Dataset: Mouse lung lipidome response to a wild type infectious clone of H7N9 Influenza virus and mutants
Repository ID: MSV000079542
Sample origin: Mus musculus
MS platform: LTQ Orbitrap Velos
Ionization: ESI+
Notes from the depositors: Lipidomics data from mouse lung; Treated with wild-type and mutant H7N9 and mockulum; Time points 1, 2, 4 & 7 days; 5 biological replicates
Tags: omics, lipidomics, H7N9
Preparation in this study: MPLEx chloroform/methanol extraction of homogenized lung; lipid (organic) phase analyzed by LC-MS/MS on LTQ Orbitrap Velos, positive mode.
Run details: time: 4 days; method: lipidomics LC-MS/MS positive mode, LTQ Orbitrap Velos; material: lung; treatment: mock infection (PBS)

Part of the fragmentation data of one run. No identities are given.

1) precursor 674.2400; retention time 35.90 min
Peak m/z	abundance
223.0767	8
224.9940	7
355.1075	10
356.0700	10
357.0204	46
358.0369	25
359.0087	32
371.0974	6
372.0548	15
373.0450	47
374.1308	24
375.1274	28
447.0247	15
448.0772	16
449.1002	19
489.3847	12
575.5796	5
576.5179	10
580.5575	7
581.2349	11
595.3889	8
596.5200	25
597.1417	100
611.2766	21
614.4159	5
655.5840	13
656.5176	16
657.5773	15

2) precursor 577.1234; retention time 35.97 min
Peak m/z	abundance
221.1479	44
237.2047	9
265.2924	14
266.2960	8
267.2603	7
281.1703	23
296.3458	7
341.2181	7
355.0507	39
357.4103	7
371.2885	10
415.0369	50
425.0005	8
433.4013	6
447.3083	10
461.4615	6
463.3104	6
489.2495	16
503.5299	17
504.4013	6
515.5317	8
517.4510	20
519.5070	12
529.2379	10
531.5433	6
558.6150	21
559.5034	100
560.4532	27

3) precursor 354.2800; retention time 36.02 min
Peak m/z	abundance
103.0772	100
175.0705	77
267.0047	45
285.0455	3
309.2956	3
337.2409	34
339.0600	3

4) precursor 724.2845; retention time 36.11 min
Peak m/z	abundance
184.0763	9
291.2480	9
341.3945	11
359.2166	11
361.3256	16
364.3298	100
365.3042	30
366.3707	11
386.2449	14
390.3690	13
437.4868	10
503.4984	11
539.4711	41
577.5409	8
583.6914	27
598.4873	10
626.5194	27
661.5631	29
663.3920	10
664.3527	9
665.4950	14
679.1501	20
679.8571	15
681.6168	18
689.4672	15
692.5839	22
706.6305	84
707.6584	17

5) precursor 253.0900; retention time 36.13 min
Peak m/z	abundance
95.1071	2
111.0770	2
113.0953	2
125.0050	2
137.1465	3
151.0201	4
153.0752	2
165.0583	2
169.0931	9
175.0282	5
177.0513	4
179.1835	4
189.1815	3
193.0733	14
195.0529	71
197.1493	5
207.1715	12
210.8896	75
217.2154	11
225.1516	4
235.1239	100

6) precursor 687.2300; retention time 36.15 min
Peak m/z	abundance
343.1037	13
351.2311	10
355.1032	10
356.0347	16
357.1379	17
358.0230	24
383.2112	11
429.1354	40
430.1163	71
431.0965	67
432.1234	100
461.5499	11
531.5489	10
539.3047	10
557.5580	12
589.5451	72
601.5893	11
610.1482	11
627.8847	13
629.4738	14
652.4357	10
654.2502	13
655.7194	13
657.1785	10
659.0716	13
668.6088	36
669.5338	86
670.3824	21

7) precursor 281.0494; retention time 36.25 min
Peak m/z	abundance
113.1312	2
123.1254	3
153.1381	3
165.0802	2
169.0950	3
175.1620	4
179.0825	3
183.1568	2
205.1205	3
207.1092	5
208.9532	3
221.1402	28
222.0501	2
223.1024	4
225.1748	4
235.1654	9
239.2509	7
245.1648	15
253.1375	4
263.1718	100
264.1920	8

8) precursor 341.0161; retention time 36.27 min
Peak m/z	abundance
81.1170	7
95.1314	12
121.1524	7
123.1189	14
136.9960	12
147.0962	10
162.9844	7
179.0698	8
183.2168	12
209.1218	13
235.1885	6
239.2972	7
248.2358	7
253.2375	9
265.1606	10
266.2738	9
271.2623	6
277.3286	6
281.2723	82
283.1773	8
285.2981	20
295.3297	15
296.2744	15
305.3453	29
322.4001	32
323.3326	100
325.1045	28
326.0325	31

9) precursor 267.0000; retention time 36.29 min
Peak m/z	abundance
123.0820	10
125.1427	2
139.0884	4
151.1490	6
155.1171	7
167.0735	2
169.1789	11
179.1795	4
183.0718	2
189.2338	4
191.1762	3
193.1817	6
207.1051	12
209.1364	6
211.1360	23
225.2651	3
231.2491	19
235.2499	4
239.1862	8
248.3099	6
249.2415	100

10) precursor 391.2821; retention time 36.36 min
Peak m/z	abundance
113.0810	30
148.9996	100
166.9933	19
261.0267	21
279.1304	88
279.8336	3
373.3150	9

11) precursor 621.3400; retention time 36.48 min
Peak m/z	abundance
161.0198	6
172.9788	2
225.0493	19
229.0314	10
239.0439	16
271.1574	3
281.2021	5
295.0856	4
335.1957	4
337.1884	17
351.2036	4
415.2030	100
416.1166	6
433.1830	4
509.1936	7
565.3069	39
603.4716	3

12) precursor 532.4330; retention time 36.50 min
Peak m/z	abundance
100.1118	100
159.1660	3
277.2171	5
327.2217	3
375.1704	35
415.7150	3
431.2327	30
487.2947	5

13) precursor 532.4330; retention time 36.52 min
Peak m/z	abundance
149.0329	2
187.1046	2
203.1151	2
241.0399	2
263.1980	3
267.3242	2
291.2230	2
305.3756	3
326.2604	2
364.2480	3
375.1776	3
391.3293	3
431.2110	18
432.1924	3
433.3040	84
434.2225	5
445.3524	2
451.2380	8
469.3366	10
472.4265	8
473.2757	4
474.3264	7
487.2458	100
488.0192	3
496.4612	4
514.4646	26
515.3950	32
516.2548	2

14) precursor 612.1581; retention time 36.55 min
Peak m/z	abundance
100.1114	6
149.0441	34
151.0404	9
167.0551	5
221.0833	34
222.0840	10
223.0788	16
239.0924	12
241.0907	8
267.0001	4
281.0500	18
282.0500	7
283.0475	13
285.0084	39
286.0080	17
287.0048	28
299.0598	18
301.0583	18
355.0676	65
356.0691	45
357.0656	100
401.9826	4
402.9785	19
415.0341	4
417.0314	11
420.9883	11
539.4059	3
594.0294	3

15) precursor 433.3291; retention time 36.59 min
Peak m/z	abundance
85.1041	23
99.1226	10
127.0983	42
141.0775	52
148.9704	16
275.0663	100
289.0791	89
293.1260	16
307.1561	16
320.9859	4
322.9064	3

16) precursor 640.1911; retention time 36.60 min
Peak m/z	abundance
280.9733	100
297.0089	97
299.0753	17
311.0523	3
341.3820	4
355.0414	51
371.0144	12
373.0267	20
387.2844	3
453.5288	2
455.3663	13
540.7139	2
559.3311	3
563.3663	3
566.2815	4
576.6561	4
577.5530	5
581.7437	4
582.3744	9
583.3612	26
584.4081	5
593.3288	3
594.9807	82
596.2004	3
603.7896	2
621.6512	10
622.4799	21
623.5941	3

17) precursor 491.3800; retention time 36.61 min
Peak m/z	abundance
401.9480	2
403.1609	4
431.4086	2
435.2798	2
445.4278	11
446.3445	100
447.3324	2
455.2045	4
473.4936	17

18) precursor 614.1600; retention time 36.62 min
Peak m/z	abundance
281.0590	15
282.0827	10
283.0562	21
297.0838	16
298.1626	8
299.0476	38
300.1342	8
301.0315	5
341.3436	3
355.1455	7
356.1314	10
357.0098	26
358.0999	3
359.0723	4
373.1675	6
374.2603	3
375.1279	4
415.1974	3
526.9350	3
533.5140	3
551.4782	8
554.4836	3
569.3557	4
578.2537	4
579.4150	5
595.4984	7
596.4791	30
597.2653	100

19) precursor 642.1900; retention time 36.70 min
Peak m/z	abundance
207.0977	6
223.0565	16
281.1129	33
282.0469	13
283.0661	31
297.0575	25
298.0109	14
299.0567	30
299.9888	4
300.9804	9
355.0641	64
356.0345	7
357.1466	14
371.1007	71
373.1214	10
375.0962	4
445.2185	31
577.1756	8
579.3953	6
592.5037	21
593.1764	100
594.1202	4
596.1980	10
597.1079	52
607.2527	19
623.5790	12
624.4485	17
625.5128	4

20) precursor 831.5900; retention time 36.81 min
Peak m/z	abundance
151.9596	2
154.9844	2
183.1472	3
184.0723	27
188.9544	2
195.0344	3
207.9961	4
219.1731	100
220.1764	76
221.1796	18
261.2700	3
283.0174	14
529.4580	3
819.8892	3
824.9833	3

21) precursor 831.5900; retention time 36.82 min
Peak m/z	abundance
184.0968	3
203.0486	7
204.0178	5
219.0415	100
220.0625	70
221.1131	20
283.0263	4
637.4739	12
645.5275	5
646.5316	16
649.5654	2
659.5325	3
689.3981	2
690.7228	5
707.6913	2
729.8907	4
743.5887	2
744.4487	2
770.5753	3
771.5619	5
785.3225	3
786.5929	4
787.6036	3
798.8123	3
799.6160	3
812.7206	3
813.6704	13
814.6370	4

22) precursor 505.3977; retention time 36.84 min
Peak m/z	abundance
195.0263	8
221.0741	13
281.0880	30
282.0602	9
282.9868	29
341.1584	10
353.2202	6
375.2577	9
405.3744	7
408.3365	10
415.1919	8
417.1699	21
426.4431	6
431.0862	14
442.4210	12
445.4724	9
447.3324	23
449.1425	8
459.3293	8
460.3917	69
461.5512	9
469.3802	11
470.2875	8
475.1656	7
487.3409	100
488.3044	70
489.1388	26
496.9569	26

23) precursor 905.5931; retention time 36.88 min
Peak m/z	abundance
95.0850	6
105.0694	3
119.0841	4
147.1170	2
173.8675	2
198.9732	4
203.1779	5
204.1793	3
209.8734	3
265.0072	4
268.9802	3
283.0175	100
286.9889	65
287.9919	19
288.9925	16
313.2722	28
314.2759	17
351.1372	3
599.5001	9
600.5034	42
623.4982	14
645.4811	20
649.2588	2
663.4901	5
668.9843	2
672.9647	2
765.4637	13
766.4748	2

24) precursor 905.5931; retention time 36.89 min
Peak m/z	abundance
283.0182	3
286.9825	3
313.2477	3
599.5739	25
600.5852	100
645.5638	19
765.6543	3
860.6532	2
887.6689	2

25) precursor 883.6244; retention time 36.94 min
Peak m/z	abundance
100.1117	8
109.1003	2
265.0087	4
283.0176	100
284.0211	33
285.0222	22
313.2725	8
314.2750	5
315.2785	3
367.2585	2
446.1579	3
599.5027	2
600.5063	3
601.5075	10
621.4773	3
622.4825	4
623.4895	14
641.4938	3
796.4864	3

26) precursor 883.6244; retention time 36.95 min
Peak m/z	abundance
282.9216	19
283.9930	4
284.9795	4
367.2047	2
599.4971	2
601.5769	6
621.5187	15
622.5215	24
623.5043	100
624.3768	5
641.4705	3
665.3838	5
796.5654	2
865.5137	5

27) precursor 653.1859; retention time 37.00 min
Peak m/z	abundance
195.1082	13
283.2127	25
297.2374	12
311.2491	18
312.2285	12
325.3164	15
341.2849	16
342.4080	13
369.3333	13
383.2784	13
393.1484	14
395.4478	12
397.2953	18
447.2492	66
449.4532	12
468.3766	52
563.3232	12
571.6333	18
589.6760	24
590.4325	51
593.4342	15
595.3695	28
596.4089	16
597.4081	11
608.5890	12
634.6679	25
635.4995	100
636.5276	48

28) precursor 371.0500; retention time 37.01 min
Peak m/z	abundance
128.9512	6
146.9804	5
161.0158	2
194.9781	22
237.0515	2
241.1650	8
259.1212	21
268.7969	5
294.9416	13
310.9404	9
312.9500	2
325.3409	3
328.9609	100
352.9375	25
354.0729	3
355.0586	32

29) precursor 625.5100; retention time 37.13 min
Peak m/z	abundance
131.0390	3
143.0625	3
145.0866	3
157.0324	3
158.9894	4
161.1207	3
169.0252	4
171.0534	6
173.0747	3
185.1161	3
195.0755	3
201.1553	4
203.0877	4
213.1987	3
239.1389	5
269.1961	6
313.1846	16
314.2093	19
315.2855	7
339.2551	100
340.1984	4
367.2719	3
368.2961	6
369.2039	5
440.3391	3
520.1315	8
607.3165	10
608.3424	4

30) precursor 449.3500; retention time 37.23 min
Peak m/z	abundance
84.0924	3
86.0899	10
100.0955	8
123.0998	3
141.0794	63
142.0872	54
143.1298	11
148.9090	7
149.9861	3
167.0198	5
168.0741	5
287.1412	3
289.0162	16
290.1559	52
291.1396	49
307.2162	21
308.1288	68
309.1478	100
313.2526	23
319.3961	3
389.2313	7
391.2141	3
393.1448	4
403.9834	11
431.3663	28
432.3967	4
433.1552	7
449.3564	9

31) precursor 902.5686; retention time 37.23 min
Peak m/z	abundance
93.9620	4
166.0335	4
184.0721	5
229.1072	4
286.9887	100
304.3531	5
305.0010	17
309.8443	5
437.2003	12
471.1301	5
485.1987	13
499.0794	5
586.4199	4
726.5112	4
746.1094	4

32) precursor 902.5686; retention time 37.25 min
Peak m/z	abundance
286.9600	100
287.7933	4
455.3590	13
456.3975	14
469.4487	24
470.3155	19
485.2802	4
600.5692	3
639.7318	4
640.5756	2
642.7354	2
647.3464	7
648.3604	2
699.6920	2
717.5476	6
730.5999	2
744.8407	2
766.6372	6
800.7402	3
815.5460	12
816.5756	4
842.3090	4
843.0027	2
857.5691	3
866.5389	2
873.6039	2
884.7072	10
885.6052	6

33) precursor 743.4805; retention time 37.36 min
Peak m/z	abundance
176.9465	2
194.9334	100
413.1334	3
487.2726	4
525.3311	2
549.5276	86
571.5022	99
589.5327	10
602.5883	3
645.6279	2
725.5692	4

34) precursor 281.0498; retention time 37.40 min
Peak m/z	abundance
95.1263	3
111.1433	4
123.1018	9
147.1209	2
151.0709	3
153.1049	2
167.1479	3
169.2140	5
205.1293	2
207.1706	6
211.2159	3
217.2258	2
220.2601	2
221.1943	53
223.1923	7
225.2747	3
235.2347	7
239.2065	3
245.1812	18
253.2400	4
262.0879	4
263.2135	100
264.2281	5

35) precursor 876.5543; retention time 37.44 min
Peak m/z	abundance
308.8872	8
372.3147	8
517.5177	7
575.5392	8
577.6423	14
605.6685	13
616.6493	16
624.0207	8
626.6064	14
651.7095	8
664.5607	8
691.6891	100
735.7124	14
765.6371	66
774.8184	13
778.6597	20
788.3113	8
789.5979	53
791.6177	15
795.5138	16
803.1792	8
813.8048	16
831.5928	9
833.7168	12
840.6940	23
841.6852	12
858.6389	93
859.5902	18

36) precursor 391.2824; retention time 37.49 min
Peak m/z	abundance
71.0730	13
113.0460	33
148.9682	96
166.9700	21
260.9986	22
279.0852	100
373.2997	9

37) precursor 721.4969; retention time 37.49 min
Peak m/z	abundance
100.1118	14
148.9966	17
184.0722	100
185.0757	17
385.2561	3
429.9542	3
463.6803	3
496.6077	3
524.8760	3
579.7350	3
595.4658	11
708.5901	3

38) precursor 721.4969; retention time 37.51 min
Peak m/z	abundance
183.9713	26
184.9557	4
282.9384	5
461.3465	9
465.3072	8
505.7477	4
536.5660	7
538.3891	7
548.5353	5
549.7247	5
573.6207	5
595.5062	100
597.4120	9
605.0316	8
606.5365	6
608.8311	6
621.0282	7
623.6983	18
633.1350	5
645.4081	10
647.5133	9
661.6812	13
662.5668	8
665.3256	9
678.3550	6
685.5492	11
703.4910	40
704.3203	13

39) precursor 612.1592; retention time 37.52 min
Peak m/z	abundance
149.0447	7
149.8974	2
162.1706	3
221.0825	7
223.0622	49
225.0422	16
251.7883	2
257.0710	2
260.8929	2
266.0742	2
281.0495	57
285.0090	16
285.3306	2
285.8407	4
297.0791	7
299.0602	80
350.1235	3
355.0680	100
356.0687	8
357.0659	17
375.2052	3
390.1927	2
417.0325	3

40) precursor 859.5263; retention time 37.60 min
Peak m/z	abundance
208.1188	2
282.9939	8
284.1101	2
313.3082	4
343.2235	3
413.2991	6
469.3674	6
577.5867	4
598.6482	6
599.5283	100
600.4404	2
625.5791	2
652.6688	2
673.6387	5
674.5620	29
687.6339	2
772.5309	19
783.7969	2
799.5032	4
800.7419	2
823.7288	2
827.3855	2
828.8396	2
841.6562	18

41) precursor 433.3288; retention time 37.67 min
Peak m/z	abundance
85.1202	19
99.1212	11
127.0846	30
141.0571	44
148.9625	43
275.0729	100
289.1158	86
293.1424	15
307.1965	13
320.9221	7
323.0313	4
415.3625	5

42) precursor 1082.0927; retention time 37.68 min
Peak m/z	abundance
441.2942	2
461.3524	2
560.5330	3
573.1389	16
601.1413	53
737.5988	2
760.6906	3
851.9309	2
919.5708	3
964.6219	4
973.1422	3
1021.8678	3
1022.8115	3
1035.6672	2
1044.3079	3
1062.8011	4
1063.7123	6
1065.0874	100

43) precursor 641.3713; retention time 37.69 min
Peak m/z	abundance
194.9837	100
195.9036	3
281.0635	10
282.0077	6
297.0735	8
298.0968	12
299.2145	3
309.1298	3
355.3073	5
356.1181	12
357.1861	4
371.1254	3
372.0538	4
411.3455	3
434.4709	3
456.4881	12
469.4520	3
482.5092	3
543.6047	6
577.5541	4
578.5439	7
580.6117	3
595.2814	7
596.2250	8
606.5623	4
622.6237	7
623.4745	19
624.3566	5

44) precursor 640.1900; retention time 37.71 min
Peak m/z	abundance
280.9995	100
283.2339	8
297.0256	89
299.1274	18
325.3702	8
341.3532	7
355.1185	55
371.1881	16
372.9608	24
383.2737	8
433.3003	7
437.3144	8
455.3631	49
519.3386	7
540.6799	9
541.6685	8
546.6467	7
576.4347	14
577.5244	26
579.4225	10
582.6393	15
583.4088	22
594.3275	16
595.2395	82
609.1227	7
621.4878	24
622.4182	45
623.5648	32

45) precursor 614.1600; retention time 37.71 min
Peak m/z	abundance
92.0093	5
94.1055	5
109.9816	5
112.9459	5
191.8737	5
223.0623	65
224.0633	17
225.0570	33
227.0412	6
267.0091	5
281.0495	50
282.0501	30
283.0469	51
285.0083	12
287.0067	12
299.0603	68
300.0611	31
301.0576	61
355.0678	63
356.0696	31
357.0660	100
467.8636	5

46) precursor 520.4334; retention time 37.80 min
Peak m/z	abundance
151.0507	9
155.2035	7
169.0665	12
269.1944	7
281.1641	9
282.0539	8
356.1383	7
359.8870	7
390.3668	13
416.1336	10
432.4177	8
439.3160	22
446.0248	18
447.3364	30
448.4867	8
457.2276	23
460.3752	8
462.4996	24
463.4047	9
475.1865	100
475.7940	7
478.5810	7
485.3677	15
501.5797	7
502.4937	79
503.3784	80
504.1969	19
512.0974	17

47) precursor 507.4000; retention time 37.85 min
Peak m/z	abundance
155.1709	7
195.0254	7
223.1351	6
224.9857	4
252.9607	6
271.1523	3
307.0034	5
308.1192	6
325.1074	3
329.2524	4
377.4042	3
393.3791	4
409.4797	4
419.4920	5
426.3026	4
431.8867	4
433.2908	6
444.0456	5
445.9224	4
447.3242	16
448.4291	19
449.4943	7
461.2226	13
462.3440	73
471.4535	9
489.4753	100
490.4165	14
507.3985	26

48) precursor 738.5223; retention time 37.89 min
Peak m/z	abundance
184.0505	12
263.2520	13
327.0614	14
341.3828	30
349.2299	11
361.9427	11
375.3453	73
454.3526	13
456.2634	10
494.3505	10
535.3360	15
553.6442	39
566.5601	30
567.3054	11
597.6390	93
633.8910	9
644.5368	15
657.5422	32
675.6105	100
678.4637	45
679.5886	10
682.6039	12
693.6727	29
694.6047	10
695.5438	10
702.5493	16
720.4175	83
721.5179	52

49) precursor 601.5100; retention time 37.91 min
Peak m/z	abundance
203.2408	3
204.2084	3
265.1967	5
269.2786	5
270.2258	6
271.2502	5
313.2882	55
314.2756	100
315.2874	63
319.3250	5
344.3786	2
527.5867	3
583.4967	8
584.4020	3

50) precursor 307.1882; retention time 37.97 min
Peak m/z	abundance
85.0987	23
99.0604	10
141.0534	29
148.9562	100
166.9885	51
251.0984	2
289.1068	29

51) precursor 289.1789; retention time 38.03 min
Peak m/z	abundance
88.0384	4
107.1023	18
121.0864	5
137.0693	6
145.1777	5
179.1722	5
189.0391	11
191.0451	7
202.1854	5
207.1228	4
211.2077	4
215.1486	5
219.0300	7
224.9790	15
227.2017	8
229.1071	14
230.1464	5
231.1496	9
233.1718	4
235.1897	6
243.1436	12
245.1896	6
247.2919	10
253.1204	4
257.2254	4
259.9637	4
271.0967	100
272.1879	12
